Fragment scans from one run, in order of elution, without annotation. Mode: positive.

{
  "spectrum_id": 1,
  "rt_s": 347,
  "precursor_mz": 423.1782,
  "mz_values": [423.1727,405.1608,369.1422,351.1275,406.1710,325.1575,296.0262,222.9718,363.7445,388.1576],
  "intensity_values": [1.00,0.75,0.19,0.16,0.13,0.10,0.08,0.08,0.07,0.07]
}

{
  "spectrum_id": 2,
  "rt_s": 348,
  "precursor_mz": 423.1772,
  "mz_values": [405.1620,369.1407,387.1479,406.1566,421.1359,351.1375,420.9131,266.8414,390.0238,107.0977],
  "intensity_values": [1.00,0.24,0.23,0.15,0.14,0.13,0.09,0.09,0.08,0.07]
}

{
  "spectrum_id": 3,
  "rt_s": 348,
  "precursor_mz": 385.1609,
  "mz_values": [367.1471,385.1570,296.2941,261.1702,349.1338,225.1471,260.1638,287.1797,305.2043,369.1697],
  "intensity_values": [1.00,0.75,0.34,0.31,0.16,0.16,0.13,0.13,0.12,0.12]
}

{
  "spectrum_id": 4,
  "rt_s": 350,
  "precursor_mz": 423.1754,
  "mz_values": [405.1591,423.1774,369.1382,387.1487,407.1638,406.1618,303.1641,351.1429,355.1594,99.1159],
  "intensity_values": [1.00,0.88,0.18,0.17,0.17,0.13,0.12,0.11,0.10,0.09]
}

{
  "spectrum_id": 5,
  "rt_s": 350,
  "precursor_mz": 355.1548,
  "mz_values": [355.1506,245.2425,331.2010,142.9419,100.0763,297.0266,285.1461,274.1393,191.1241,246.2214],
  "intensity_values": [1.00,0.06,0.06,0.06,0.05,0.05,0.04,0.04,0.04,0.04]
}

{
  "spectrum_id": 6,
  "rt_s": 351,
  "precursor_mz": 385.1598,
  "mz_values": [385.1556,367.1473,287.1893,305.1998,368.1490,269.1798,243.1585,261.1754,349.1438,288.1927],
  "intensity_values": [1.00,0.96,0.43,0.35,0.29,0.20,0.19,0.17,0.17,0.11]
}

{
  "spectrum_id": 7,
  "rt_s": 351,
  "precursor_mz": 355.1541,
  "mz_values": [355.1516,142.9383,133.1163,335.1739,296.2894,255.2300,142.1475,348.0108,325.8979,353.1169],
  "intensity_values": [1.00,0.12,0.07,0.06,0.05,0.05,0.05,0.04,0.04,0.04]
}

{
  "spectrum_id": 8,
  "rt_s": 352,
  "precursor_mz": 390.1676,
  "mz_values": [367.1425,385.1589,377.1375,279.1956,289.2290,287.2016,353.1721,242.8980,259.1585,241.1494],
  "intensity_values": [1.00,0.86,0.59,0.58,0.57,0.56,0.50,0.49,0.46,0.44]
}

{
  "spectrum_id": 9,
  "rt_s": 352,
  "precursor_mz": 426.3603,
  "mz_values": [426.3594,307.2617,308.2670,405.1595,423.1765,372.0208,390.0394,105.0697,408.1807,95.0820],
  "intensity_values": [1.00,0.51,0.13,0.09,0.08,0.06,0.04,0.04,0.04,0.04]
}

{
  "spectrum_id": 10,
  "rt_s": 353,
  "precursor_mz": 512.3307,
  "mz_values": [512.3241,507.4927,103.0776,131.1093,213.1814,117.0915,161.1152,509.8774,509.8447,227.1999],
  "intensity_values": [1.00,0.44,0.33,0.32,0.26,0.25,0.20,0.19,0.19,0.18]
}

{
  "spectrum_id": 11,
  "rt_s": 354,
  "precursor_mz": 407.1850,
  "mz_values": [407.1859,405.1641,385.1634,388.1542,240.9846,291.8995,360.9761,214.9249,388.9692,298.0502],
  "intensity_values": [1.00,0.60,0.45,0.26,0.15,0.13,0.11,0.10,0.10,0.10]
}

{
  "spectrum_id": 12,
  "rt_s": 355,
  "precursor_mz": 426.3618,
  "mz_values": [426.3637,307.2626,406.1615,405.1609,370.8721,161.1365,423.1708,292.9726,313.8749,358.8631],
  "intensity_values": [1.00,0.67,0.32,0.16,0.14,0.13,0.12,0.11,0.11,0.11]
}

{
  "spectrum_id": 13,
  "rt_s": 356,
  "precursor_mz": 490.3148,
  "mz_values": [490.3127,155.1048,487.2954,131.1027,387.2339,425.2399,225.0489,331.2220,462.8060,415.2713],
  "intensity_values": [1.00,0.40,0.40,0.26,0.22,0.20,0.18,0.18,0.18,0.18]
}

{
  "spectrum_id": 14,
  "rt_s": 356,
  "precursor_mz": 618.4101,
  "mz_values": [117.0928,103.0752,147.1031,161.1168,177.1128,131.1102,613.3398,162.1202,616.6831,193.0691],
  "intensity_values": [1.00,0.96,0.64,0.55,0.54,0.45,0.36,0.36,0.35,0.35]
}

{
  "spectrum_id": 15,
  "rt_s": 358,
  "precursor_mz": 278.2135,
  "mz_values": [278.2106,269.1375,260.8935,221.1147,233.1374,271.9568,224.9051,208.1297,185.0865,230.9318],
  "intensity_values": [1.00,0.23,0.22,0.19,0.19,0.18,0.17,0.17,0.14,0.13]
}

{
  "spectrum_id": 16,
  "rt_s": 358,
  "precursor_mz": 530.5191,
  "mz_values": [177.1088,89.0616,133.0871,103.0782,221.1422,227.1004,507.4866,85.0672,307.1474,512.7841],
  "intensity_values": [1.00,0.78,0.75,0.58,0.44,0.34,0.34,0.33,0.31,0.28]
}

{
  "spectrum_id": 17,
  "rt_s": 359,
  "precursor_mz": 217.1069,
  "mz_values": [217.1049,170.9578,165.9767],
  "intensity_values": [1.00,0.12,0.08]
}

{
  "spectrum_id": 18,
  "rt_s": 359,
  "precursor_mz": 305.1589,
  "mz_values": [305.1593,303.2898,285.2675,212.8577,303.0357,149.0989,181.1178],
  "intensity_values": [1.00,0.10,0.10,0.09,0.08,0.07,0.03]
}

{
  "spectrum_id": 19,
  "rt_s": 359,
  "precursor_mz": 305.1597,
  "mz_values": [305.1570,287.2028,288.9893,217.0759],
  "intensity_values": [1.00,0.06,0.05,0.05]
}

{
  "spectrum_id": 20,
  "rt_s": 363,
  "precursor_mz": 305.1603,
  "mz_values": [305.1573,249.9298,182.0763,240.1272,289.2482,303.1867,251.2372,303.3190,250.0216],
  "intensity_values": [1.00,0.13,0.09,0.09,0.06,0.05,0.05,0.05,0.02]
}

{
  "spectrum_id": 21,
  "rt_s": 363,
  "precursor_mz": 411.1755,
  "mz_values": [411.1737,331.2156,393.1625,261.1761,287.1926,395.1419,259.1563,243.1600,394.1743,311.2109],
  "intensity_values": [1.00,0.27,0.24,0.18,0.13,0.08,0.08,0.07,0.07,0.07]
}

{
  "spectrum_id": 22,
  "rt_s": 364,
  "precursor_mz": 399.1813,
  "mz_values": [283.2641,399.1791,397.2704,301.2071,359.8651,142.9376,388.8462,129.0589,303.9036,177.0940],
  "intensity_values": [1.00,0.70,0.08,0.07,0.06,0.06,0.05,0.05,0.05,0.05]
}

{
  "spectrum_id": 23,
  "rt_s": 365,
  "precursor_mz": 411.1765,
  "mz_values": [411.1704,331.2171,393.1600,329.1493,349.2234,408.0458,332.2253,393.3890,340.6506,314.2023],
  "intensity_values": [1.00,0.33,0.31,0.21,0.20,0.19,0.19,0.17,0.17,0.17]
}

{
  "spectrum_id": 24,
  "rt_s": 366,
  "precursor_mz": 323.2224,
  "mz_values": [323.2177,277.0960,291.0249,292.8656,277.8476,281.8891,169.1914,85.1082,321.2446,285.1128],
  "intensity_values": [1.00,0.24,0.18,0.15,0.13,0.12,0.11,0.10,0.09,0.05]
}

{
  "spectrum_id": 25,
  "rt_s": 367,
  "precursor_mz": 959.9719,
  "mz_values": [959.9676,929.1390,782.2065,833.5098,636.3683,132.9877,850.3549,702.7815,826.4686,948.2211],
  "intensity_values": [1.00,0.24,0.21,0.20,0.19,0.18,0.17,0.17,0.15,0.15]
}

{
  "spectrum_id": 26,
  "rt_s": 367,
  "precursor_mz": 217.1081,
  "mz_values": [217.1057,174.9689,176.1298],
  "intensity_values": [1.00,0.11,0.03]
}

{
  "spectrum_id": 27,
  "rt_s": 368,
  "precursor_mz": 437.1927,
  "mz_values": [437.1899,419.1778,420.1793,383.1605,401.1660,366.1506,375.2485,261.1764,222.9750,287.1916],
  "intensity_values": [1.00,0.50,0.20,0.14,0.10,0.09,0.08,0.07,0.06,0.06]
}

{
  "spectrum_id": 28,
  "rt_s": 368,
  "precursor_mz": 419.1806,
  "mz_values": [419.1810,341.2682,365.1485,383.1635,401.1650,277.0079,320.2935,102.0670,342.2658,389.2700],
  "intensity_values": [1.00,0.84,0.31,0.17,0.13,0.13,0.11,0.10,0.09,0.09]
}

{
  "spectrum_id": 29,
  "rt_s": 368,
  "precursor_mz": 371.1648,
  "mz_values": [371.1632,369.1609,351.0500,369.6545,85.1059,364.9337,136.9220,368.8575,284.8741,349.0140],
  "intensity_values": [1.00,0.18,0.14,0.14,0.13,0.10,0.09,0.08,0.07,0.07]
}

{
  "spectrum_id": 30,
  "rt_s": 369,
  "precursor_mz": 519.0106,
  "mz_values": [516.4069,517.4094,227.1996,177.1112,497.2860,456.3809,314.6583,305.8372,170.9896,507.7167],
  "intensity_values": [1.00,0.68,0.53,0.38,0.23,0.22,0.20,0.18,0.17,0.16]
}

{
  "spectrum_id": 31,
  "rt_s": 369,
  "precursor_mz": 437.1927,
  "mz_values": [437.1895,419.1799,420.1800,383.1559,341.2651,401.1595,421.1842,375.2375,419.4001,243.1644],
  "intensity_values": [1.00,0.51,0.16,0.07,0.05,0.05,0.04,0.04,0.04,0.03]
}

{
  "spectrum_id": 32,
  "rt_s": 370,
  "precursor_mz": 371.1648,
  "mz_values": [371.1637,369.1634,351.1566,208.9610,330.8511,360.2105,353.3600,196.8707,250.8687,268.2734],
  "intensity_values": [1.00,0.38,0.11,0.09,0.07,0.07,0.06,0.06,0.06,0.06]
}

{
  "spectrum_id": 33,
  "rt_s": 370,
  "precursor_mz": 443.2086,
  "mz_values": [443.2044,419.1783,363.3148,437.1873,401.1745,383.1568,204.8770,364.3166,195.1259,431.1932],
  "intensity_values": [1.00,0.36,0.29,0.21,0.20,0.14,0.11,0.10,0.10,0.10]
}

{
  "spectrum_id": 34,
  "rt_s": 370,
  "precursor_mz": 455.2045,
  "mz_values": [455.2008,437.1890,373.2143,218.0914,313.2109,392.7053,216.1255,329.8925,375.2437,221.1241],
  "intensity_values": [1.00,0.85,0.35,0.24,0.23,0.23,0.23,0.23,0.20,0.19]
}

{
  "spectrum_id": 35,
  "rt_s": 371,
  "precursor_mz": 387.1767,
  "mz_values": [387.1746,369.1616,190.9551,154.9367,370.1698,172.9398,230.9253,136.9190,309.8790,208.9285],
  "intensity_values": [1.00,0.72,0.43,0.24,0.24,0.17,0.15,0.15,0.14,0.13]
}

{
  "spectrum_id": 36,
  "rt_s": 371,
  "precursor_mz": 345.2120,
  "mz_values": [345.2107,327.1990,146.0750,91.0550,131.0559,185.0288,328.3543,327.2715,92.0570,199.1695],
  "intensity_values": [1.00,0.44,0.31,0.25,0.24,0.19,0.19,0.18,0.17,0.16]
}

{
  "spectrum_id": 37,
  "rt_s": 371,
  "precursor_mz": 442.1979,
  "mz_values": [363.3116,437.1852,442.1985,419.1705,89.0605,420.1818,383.1553,421.7002,81.0303,439.1927],
  "intensity_values": [1.00,0.35,0.29,0.22,0.22,0.22,0.18,0.17,0.17,0.15]
}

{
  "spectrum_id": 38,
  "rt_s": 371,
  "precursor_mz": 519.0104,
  "mz_values": [516.4047,508.0013,507.4939,233.1887,507.5318,199.1006,169.1170,231.8368,259.0878,517.3607],
  "intensity_values": [1.00,0.74,0.73,0.60,0.58,0.52,0.51,0.47,0.47,0.45]
}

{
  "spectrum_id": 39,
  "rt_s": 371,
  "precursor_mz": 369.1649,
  "mz_values": [369.1604,172.9410,367.2487,190.9578,360.8674,266.9593,160.0083,289.1967,136.9341,323.3134],
  "intensity_values": [1.00,0.15,0.15,0.13,0.10,0.10,0.09,0.09,0.08,0.08]
}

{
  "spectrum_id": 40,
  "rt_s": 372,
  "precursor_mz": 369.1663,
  "mz_values": [369.1629,208.9647,154.9385,367.2612,351.1516,349.1926,253.2182,190.9610,156.9633,353.1969],
  "intensity_values": [1.00,0.20,0.18,0.14,0.12,0.12,0.11,0.11,0.10,0.10]
}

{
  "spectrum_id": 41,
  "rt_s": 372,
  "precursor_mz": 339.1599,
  "mz_values": [339.1581,142.9399,270.9269,337.1335],
  "intensity_values": [1.00,0.23,0.19,0.13]
}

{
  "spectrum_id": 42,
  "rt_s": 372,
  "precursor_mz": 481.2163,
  "mz_values": [481.2150,419.2656,375.2388,339.1776,233.0694,307.1030,401.2551,437.1979,204.0799,420.2759],
  "intensity_values": [1.00,0.16,0.12,0.12,0.12,0.10,0.10,0.09,0.09,0.09]
}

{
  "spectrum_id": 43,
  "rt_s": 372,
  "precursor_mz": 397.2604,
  "mz_values": [319.2838,376.8978,397.2657,277.0055,377.1701,89.0609,205.0344,363.3111,214.1560,327.1801],
  "intensity_values": [1.00,0.94,0.82,0.76,0.76,0.75,0.74,0.72,0.69,0.65]
}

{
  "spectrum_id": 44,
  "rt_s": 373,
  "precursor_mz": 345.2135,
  "mz_values": [345.2101,327.1980,91.0549,343.2764,149.0433,334.9405,326.2661,328.2032,135.1158,179.1479],
  "intensity_values": [1.00,0.26,0.25,0.21,0.20,0.17,0.17,0.15,0.15,0.13]
}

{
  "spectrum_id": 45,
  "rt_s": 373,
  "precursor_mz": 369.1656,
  "mz_values": [369.1655,190.9543,154.9301,351.1576,172.9398,249.9202,324.3396,208.9624,350.8657,208.9782],
  "intensity_values": [1.00,0.60,0.32,0.24,0.19,0.18,0.18,0.18,0.17,0.16]
}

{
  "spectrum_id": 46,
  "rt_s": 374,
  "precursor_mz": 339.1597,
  "mz_values": [339.1559,189.0817,125.0244,142.9355,240.9225,278.9956,269.9958,239.0568,327.8083],
  "intensity_values": [1.00,0.18,0.15,0.12,0.11,0.11,0.08,0.08,0.06]
}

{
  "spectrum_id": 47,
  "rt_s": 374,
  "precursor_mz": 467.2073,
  "mz_values": [467.2062,385.2946,242.9571,198.9645,311.0961,355.0847,386.3007,177.1083,126.9414,356.0810],
  "intensity_values": [1.00,0.43,0.22,0.19,0.19,0.15,0.11,0.08,0.07,0.06]
}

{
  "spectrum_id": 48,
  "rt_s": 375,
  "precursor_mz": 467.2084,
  "mz_values": [467.2046,198.9643,311.0945,355.0839,385.3006,242.9563,233.0637,356.0794,386.2949,421.8212],
  "intensity_values": [1.00,0.30,0.17,0.15,0.13,0.12,0.08,0.06,0.06,0.05]
}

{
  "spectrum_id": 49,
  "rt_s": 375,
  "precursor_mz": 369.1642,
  "mz_values": [369.1646,97.1036,329.0858,228.9072,315.1857,190.9557,367.2474,306.9693,367.3772,350.1920],
  "intensity_values": [1.00,0.19,0.18,0.18,0.16,0.15,0.14,0.14,0.14,0.11]
}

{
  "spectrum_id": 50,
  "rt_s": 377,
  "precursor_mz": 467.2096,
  "mz_values": [467.2054,355.0818,242.9550,198.9638,311.0890,160.9904,370.3738,392.8317,450.3427,465.2740],
  "intensity_values": [1.00,0.40,0.25,0.16,0.12,0.06,0.05,0.05,0.05,0.04]
}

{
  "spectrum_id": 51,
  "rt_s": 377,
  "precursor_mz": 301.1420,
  "mz_values": [301.1401,283.1745,293.1631,133.0810,298.9885,277.1855,275.1495,155.1552],
  "intensity_values": [1.00,0.52,0.24,0.21,0.20,0.14,0.12,0.05]
}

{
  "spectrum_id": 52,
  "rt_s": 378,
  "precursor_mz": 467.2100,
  "mz_values": [467.2039,227.2009,355.0871,311.1011,242.9552,337.0658,198.9620,227.2796,177.1204,445.2789],
  "intensity_values": [1.00,0.29,0.17,0.14,0.14,0.07,0.06,0.06,0.06,0.05]
}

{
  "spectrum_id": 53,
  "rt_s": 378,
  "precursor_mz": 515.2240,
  "mz_values": [497.2126,515.2177,253.2129,293.1253,133.0921,498.2127,323.0773,254.9473,305.0731,385.0833],
  "intensity_values": [1.00,0.56,0.36,0.27,0.22,0.21,0.17,0.16,0.15,0.15]
}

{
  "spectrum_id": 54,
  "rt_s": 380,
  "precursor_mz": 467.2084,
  "mz_values": [467.2051,227.2043,198.9625,311.0909,134.0912,357.8475,242.9539,339.1594,254.1458,242.1876],
  "intensity_values": [1.00,0.46,0.20,0.19,0.15,0.14,0.14,0.13,0.12,0.12]
}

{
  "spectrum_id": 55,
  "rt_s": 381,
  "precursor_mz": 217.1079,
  "mz_values": [217.1040,134.1000,188.6517],
  "intensity_values": [1.00,0.11,0.02]
}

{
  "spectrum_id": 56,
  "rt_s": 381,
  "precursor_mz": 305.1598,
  "mz_values": [305.1576,229.2272,285.2425,287.1282,191.1339,151.0080,287.2447],
  "intensity_values": [1.00,0.09,0.08,0.07,0.06,0.05,0.03]
}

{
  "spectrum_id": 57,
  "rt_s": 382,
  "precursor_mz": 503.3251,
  "mz_values": [359.1894,133.0878,279.2302,362.1888,481.2590,306.1668,117.0921,319.9358,283.1748,227.2040],
  "intensity_values": [1.00,0.70,0.47,0.47,0.42,0.40,0.39,0.38,0.37,0.35]
}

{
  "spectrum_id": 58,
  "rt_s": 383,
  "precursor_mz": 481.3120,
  "mz_values": [481.3048,337.6732,232.1341,322.8759,469.3346,233.0687,251.1167,329.6878,337.1768,183.0773],
  "intensity_values": [1.00,0.29,0.20,0.19,0.19,0.17,0.17,0.16,0.16,0.16]
}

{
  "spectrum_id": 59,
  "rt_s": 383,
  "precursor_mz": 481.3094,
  "mz_values": [481.3093,89.0619,337.1602,460.2796,177.1085,201.1898,479.2841,220.0918,461.3093,437.2308],
  "intensity_values": [1.00,0.23,0.22,0.22,0.21,0.21,0.21,0.21,0.20,0.18]
}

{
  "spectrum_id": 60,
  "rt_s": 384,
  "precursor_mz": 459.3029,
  "mz_values": [315.1653,233.9362,444.1752,370.8461,308.1790,430.0497,449.2154,453.2088,215.9616,308.6755],
  "intensity_values": [1.00,0.80,0.71,0.67,0.65,0.62,0.62,0.57,0.55,0.55]
}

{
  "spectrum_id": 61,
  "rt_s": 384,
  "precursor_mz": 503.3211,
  "mz_values": [195.1248,95.0846,239.9401,207.0532,167.0867,441.2297,407.8258,472.7530,486.9770,501.8155],
  "intensity_values": [1.00,0.91,0.69,0.67,0.62,0.60,0.54,0.51,0.51,0.51]
}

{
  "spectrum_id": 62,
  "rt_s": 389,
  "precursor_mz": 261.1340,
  "mz_values": [261.1313,203.9142,230.9249,203.0748,137.1393,251.9741,212.9254],
  "intensity_values": [1.00,0.13,0.11,0.09,0.09,0.08,0.05]
}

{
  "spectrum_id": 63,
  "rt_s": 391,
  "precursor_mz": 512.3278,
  "mz_values": [512.3253,327.2071,255.2317,177.1147,203.9121,483.4323,493.2921,210.1157,265.1020,404.2899],
  "intensity_values": [1.00,0.44,0.28,0.25,0.22,0.21,0.21,0.19,0.19,0.19]
}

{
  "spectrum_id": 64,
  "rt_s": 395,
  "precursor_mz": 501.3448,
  "mz_values": [501.3397,255.2419,499.3001,490.0300,218.1010,465.5210,333.1173,202.0448,396.0342,468.9569],
  "intensity_values": [1.00,0.10,0.09,0.08,0.08,0.07,0.07,0.07,0.07,0.06]
}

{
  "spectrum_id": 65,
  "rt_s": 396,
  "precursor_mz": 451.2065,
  "mz_values": [451.2019,433.1948,434.1968,415.1771,397.1704,379.1603,385.1737,277.0098,226.9364,255.2317],
  "intensity_values": [1.00,0.90,0.24,0.13,0.09,0.08,0.07,0.06,0.06,0.06]
}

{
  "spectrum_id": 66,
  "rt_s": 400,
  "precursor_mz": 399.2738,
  "mz_values": [399.2740,388.3381,291.2414,281.2505,334.9943,312.1939,317.2572,259.8304,317.2000,383.1882],
  "intensity_values": [1.00,0.07,0.06,0.06,0.06,0.05,0.05,0.05,0.05,0.05]
}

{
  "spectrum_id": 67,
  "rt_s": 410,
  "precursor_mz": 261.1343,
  "mz_values": [261.1316,220.0222,239.2773,174.0944,185.9021,248.1394,206.9178,248.7549],
  "intensity_values": [1.00,0.14,0.14,0.10,0.09,0.09,0.07,0.04]
}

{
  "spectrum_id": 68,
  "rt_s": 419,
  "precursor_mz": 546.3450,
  "mz_values": [546.3420,177.1126,283.2647,281.2491,311.2979,284.2647,295.2621,203.9188,543.6550,232.1290],
  "intensity_values": [1.00,0.54,0.43,0.37,0.33,0.25,0.19,0.18,0.17,0.17]
}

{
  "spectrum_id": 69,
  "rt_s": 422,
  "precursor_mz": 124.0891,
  "mz_values": [124.0878,105.9578],
  "intensity_values": [1.00,0.09]
}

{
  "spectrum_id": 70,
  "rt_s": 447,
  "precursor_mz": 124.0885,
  "mz_values": [124.0884,80.7380],
  "intensity_values": [1.00,0.08]
}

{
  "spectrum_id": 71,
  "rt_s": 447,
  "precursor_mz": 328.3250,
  "mz_values": [328.3278,295.2610,301.0496,267.2776,290.9018,219.2095,326.3767,181.1044,133.0920,304.1215],
  "intensity_values": [1.00,0.37,0.36,0.30,0.29,0.27,0.26,0.25,0.24,0.17]
}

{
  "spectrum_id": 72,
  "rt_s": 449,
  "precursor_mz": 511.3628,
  "mz_values": [511.3618,311.2949,168.1140,166.0887,421.3558,335.3038,153.0283,343.1368,162.9131,342.9520],
  "intensity_values": [1.00,0.24,0.10,0.09,0.08,0.08,0.08,0.07,0.07,0.07]
}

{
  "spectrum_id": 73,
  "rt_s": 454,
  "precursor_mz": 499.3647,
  "mz_values": [499.3603,497.3459,497.2741,238.9227,284.8130,452.7691,189.1072,284.2709,333.1833,311.3392],
  "intensity_values": [1.00,0.15,0.06,0.05,0.05,0.05,0.05,0.05,0.05,0.05]
}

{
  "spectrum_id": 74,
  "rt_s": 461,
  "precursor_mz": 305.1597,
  "mz_values": [305.1591,303.1437,236.8877,287.9184,281.9015,268.0664,199.0881],
  "intensity_values": [1.00,0.12,0.05,0.05,0.05,0.02,0.01]
}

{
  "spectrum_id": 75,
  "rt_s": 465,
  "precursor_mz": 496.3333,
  "mz_values": [496.3348,312.2992,228.0845,178.1197,494.2744,311.3123,243.1628,125.0000,277.0924,377.2243],
  "intensity_values": [1.00,0.27,0.19,0.18,0.18,0.15,0.15,0.14,0.14,0.13]
}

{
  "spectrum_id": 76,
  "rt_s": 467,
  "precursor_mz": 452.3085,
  "mz_values": [452.3146,437.2729,166.0894,119.0828,83.0868,189.0114,413.2862,419.2186,444.8075,303.8250],
  "intensity_values": [1.00,0.41,0.37,0.33,0.33,0.31,0.20,0.20,0.19,0.18]
}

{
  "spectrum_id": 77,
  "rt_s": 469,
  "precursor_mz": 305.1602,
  "mz_values": [305.1557,205.1038,180.0902,280.9052,111.1122],
  "intensity_values": [1.00,0.11,0.08,0.08,0.04]
}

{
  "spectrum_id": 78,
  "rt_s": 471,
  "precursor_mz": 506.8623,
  "mz_values": [232.1311,505.2841,311.2921,491.4093,129.0993,277.2195,139.1474,498.8674,267.1819,349.1809],
  "intensity_values": [1.00,0.91,0.84,0.80,0.71,0.70,0.62,0.62,0.61,0.57]
}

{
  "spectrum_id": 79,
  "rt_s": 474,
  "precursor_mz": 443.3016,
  "mz_values": [443.2981,441.3526,307.6670,437.2334,441.3043,441.2596,307.1718,111.1145,161.1329,107.0853],
  "intensity_values": [1.00,0.33,0.07,0.07,0.07,0.06,0.06,0.06,0.06,0.05]
}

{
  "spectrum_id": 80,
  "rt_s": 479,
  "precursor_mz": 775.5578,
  "mz_values": [775.5566,739.6440,309.2822,402.7275,145.0648,566.3057,239.1462,745.4015,141.1713,120.0672],
  "intensity_values": [1.00,0.06,0.04,0.04,0.04,0.04,0.03,0.03,0.03,0.03]
}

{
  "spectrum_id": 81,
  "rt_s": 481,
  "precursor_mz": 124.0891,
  "mz_values": [124.0869,107.0575],
  "intensity_values": [1.00,0.04]
}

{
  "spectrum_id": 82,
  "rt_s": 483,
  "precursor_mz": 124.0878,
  "mz_values": [124.0881,123.0913,124.0402],
  "intensity_values": [1.00,0.18,0.02]
}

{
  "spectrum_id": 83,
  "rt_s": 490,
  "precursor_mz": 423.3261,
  "mz_values": [395.2374,177.0137,379.2193,173.0061,189.0082,191.0384,191.0041,327.3311,223.0999,172.9891],
  "intensity_values": [1.00,0.66,0.51,0.45,0.44,0.44,0.41,0.41,0.40,0.34]
}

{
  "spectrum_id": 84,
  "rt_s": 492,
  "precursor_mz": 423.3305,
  "mz_values": [243.0860,402.2304,353.7656,241.1206,109.1039,377.2145,395.2442,288.9256,362.8033,279.1491],
  "intensity_values": [1.00,0.98,0.85,0.82,0.77,0.75,0.69,0.66,0.63,0.57]
}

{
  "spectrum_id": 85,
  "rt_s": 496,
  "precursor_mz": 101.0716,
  "mz_values": [101.0710,99.5297],
  "intensity_values": [1.00,0.15]
}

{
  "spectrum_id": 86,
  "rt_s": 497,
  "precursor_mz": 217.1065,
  "mz_values": [217.1069,201.1082,201.1333,135.9124,82.9454,131.1184],
  "intensity_values": [1.00,0.10,0.09,0.07,0.06,0.02]
}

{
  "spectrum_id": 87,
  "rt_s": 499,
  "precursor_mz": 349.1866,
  "mz_values": [349.1884,331.3055,140.9537,333.3087,302.8019,163.9070,347.1873,347.2956,310.1148,347.1041],
  "intensity_values": [1.00,0.83,0.25,0.24,0.22,0.15,0.15,0.15,0.14,0.10]
}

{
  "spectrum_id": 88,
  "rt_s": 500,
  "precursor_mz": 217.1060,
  "mz_values": [217.1027,190.1106,173.9702],
  "intensity_values": [1.00,0.21,0.16]
}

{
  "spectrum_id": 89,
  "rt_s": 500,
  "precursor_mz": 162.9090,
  "mz_values": [105.0430,162.9095],
  "intensity_values": [1.00,0.77]
}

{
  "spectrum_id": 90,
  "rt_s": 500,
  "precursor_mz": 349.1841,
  "mz_values": [349.1876,215.1701,331.3138,347.1797,293.2084],
  "intensity_values": [1.00,0.12,0.10,0.09,0.08]
}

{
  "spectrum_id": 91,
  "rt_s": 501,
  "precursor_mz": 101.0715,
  "mz_values": [101.0704,100.0695,101.0920,101.2591],
  "intensity_values": [1.00,0.18,0.15,0.05]
}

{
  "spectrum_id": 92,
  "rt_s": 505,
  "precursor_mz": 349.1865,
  "mz_values": [349.1830,189.0010,313.8730,347.1983,285.9958,284.0154,263.0875,331.1490,298.9503,242.9756],
  "intensity_values": [1.00,0.09,0.09,0.09,0.08,0.08,0.07,0.06,0.06,0.02]
}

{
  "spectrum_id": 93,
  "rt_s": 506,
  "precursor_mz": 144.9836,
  "mz_values": [121.9696,144.9859,103.9617],
  "intensity_values": [1.00,0.92,0.61]
}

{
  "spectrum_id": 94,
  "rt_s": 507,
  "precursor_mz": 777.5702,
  "mz_values": [777.5675,311.2965,284.8205,499.7230,283.2693,239.8056,466.7456,641.4912,243.9390,355.2402],
  "intensity_values": [1.00,0.12,0.09,0.07,0.07,0.07,0.06,0.06,0.06,0.06]
}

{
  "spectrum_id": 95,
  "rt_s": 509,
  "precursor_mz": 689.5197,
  "mz_values": [689.5198,687.5130,467.3064,447.9243,507.2560,117.0880,664.9316,309.2895,160.0332,250.2025],
  "intensity_values": [1.00,0.31,0.13,0.09,0.08,0.08,0.08,0.08,0.08,0.08]
}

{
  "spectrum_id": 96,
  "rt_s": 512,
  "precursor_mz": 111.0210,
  "mz_values": [97.0108],
  "intensity_values": [1.00]
}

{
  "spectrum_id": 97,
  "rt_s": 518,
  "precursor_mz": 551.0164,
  "mz_values": [115.9685,282.2782,527.9996,529.0020,537.9906,107.9685,539.9969,227.2000,245.0880,284.8167],
  "intensity_values": [1.00,0.94,0.63,0.61,0.59,0.57,0.55,0.53,0.44,0.40]
}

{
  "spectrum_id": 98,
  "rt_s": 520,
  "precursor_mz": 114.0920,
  "mz_values": [114.0920,113.0697],
  "intensity_values": [1.00,0.21]
}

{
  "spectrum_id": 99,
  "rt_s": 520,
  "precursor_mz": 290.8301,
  "mz_values": [289.1284,107.0693,289.1705,184.8866,289.2973,244.8498,232.8880,210.2661],
  "intensity_values": [1.00,0.21,0.21,0.17,0.15,0.13,0.05,0.03]
}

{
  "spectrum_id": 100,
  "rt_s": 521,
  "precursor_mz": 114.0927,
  "mz_values": [114.0931,99.0054],
  "intensity_values": [1.00,0.12]
}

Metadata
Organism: Homo sapiens
Acquired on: maXis
Study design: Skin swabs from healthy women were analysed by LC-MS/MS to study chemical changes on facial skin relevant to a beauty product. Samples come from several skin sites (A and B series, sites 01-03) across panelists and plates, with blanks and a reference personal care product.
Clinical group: healthy
Material: facial skin swab
Extract: ethanol-water 1:1
Method: C18 reverse phase, ESI positive, maXis
Dataset: Shiseido skin samples
Tags: skin, beauty products
Repository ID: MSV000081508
